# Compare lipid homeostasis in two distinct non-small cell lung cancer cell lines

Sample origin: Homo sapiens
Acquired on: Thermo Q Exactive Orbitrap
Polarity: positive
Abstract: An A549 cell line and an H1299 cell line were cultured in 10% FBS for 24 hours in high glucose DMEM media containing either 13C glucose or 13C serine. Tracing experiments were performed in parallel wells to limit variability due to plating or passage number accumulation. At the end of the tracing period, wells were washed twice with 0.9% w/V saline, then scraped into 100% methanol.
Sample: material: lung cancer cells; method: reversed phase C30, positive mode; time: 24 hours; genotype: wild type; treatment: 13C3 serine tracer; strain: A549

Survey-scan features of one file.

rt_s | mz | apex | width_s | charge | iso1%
1389 | 378.2485 | 2.2e5 | 67 | - | -
1389 | 938.8157 | 3.8e5 | 8 | - | -
1390 | 863.7892 | 3.0e5 | 11 | 1 | 44
1390 | 490.3849 | 2.3e5 | 9 | - | -
1392 | 872.7705 | 7.1e5 | 18 | - | -
1392 | 810.7525 | 4.3e5 | 9 | 1 | 43
1392 | 1000.8327 | 3.0e5 | 13 | - | -
1392 | 1278.1663 | 2.9e5 | 12 | - | -
1392 | 483.2717 | 1.8e5 | 33 | - | -
1393 | 1090.8550 | 8.2e5 | 8 | 1 | 72
1393 | 782.7246 | 4.7e5 | 8 | 1 | 79
1393 | 1118.8818 | 3.0e5 | 9 | 1 | 57
1394 | 1049.7910 | 1.9e5 | 22 | - | -
1395 | 862.7851 | 4.4e5 | 15 | - | -
1395 | 835.7588 | 3.9e5 | 18 | - | -
1395 | 1024.7712 | 2.0e5 | 36 | - | -
1395 | 1022.7722 | 2.0e5 | 6 | - | -
1395 | 404.3523 | 2.0e5 | 13 | - | -
1395 | 808.7392 | 7.7e5 | 16 | 1 | 43
1395 | 836.7691 | 5.6e5 | 13 | - | -
1395 | 1095.8686 | 3.6e5 | 9 | - | -
1395 | 860.7707 | 3.4e5 | 21 | - | -
1395 | 970.8886 | 3.4e5 | 13 | - | -
1395 | 734.6960 | 2.1e5 | 24 | - | -
1395 | 1024.8471 | 1.9e5 | 21 | - | -
1395 | 847.6555 | 1.9e5 | 6 | - | -
1395 | 996.7508 | 1.8e5 | 11 | - | -
1395 | 210.2046 | 1.7e5 | 24 | - | -
1397 | 726.6857 | 2.6e5 | 6 | - | -
1397 | 551.2405 | 2.3e5 | 26 | - | -
1397 | 715.6354 | 1.9e5 | 7 | - | -
1398 | 798.6909 | 2.1e5 | 24 | - | -
1398 | 1096.8650 | 1.9e5 | 27 | - | -
1399 | 957.8092 | 5.9e5 | 10 | - | -
1399 | 910.7603 | 4.3e5 | 9 | - | -
1399 | 938.7906 | 3.6e5 | 5 | 1 | 49
1399 | 982.8182 | 3.6e5 | 8 | - | -
1399 | 695.6450 | 2.8e5 | 8 | - | -
1399 | 1140.8659 | 2.4e5 | 8 | - | -
1399 | 606.4683 | 2.4e5 | 25 | - | -
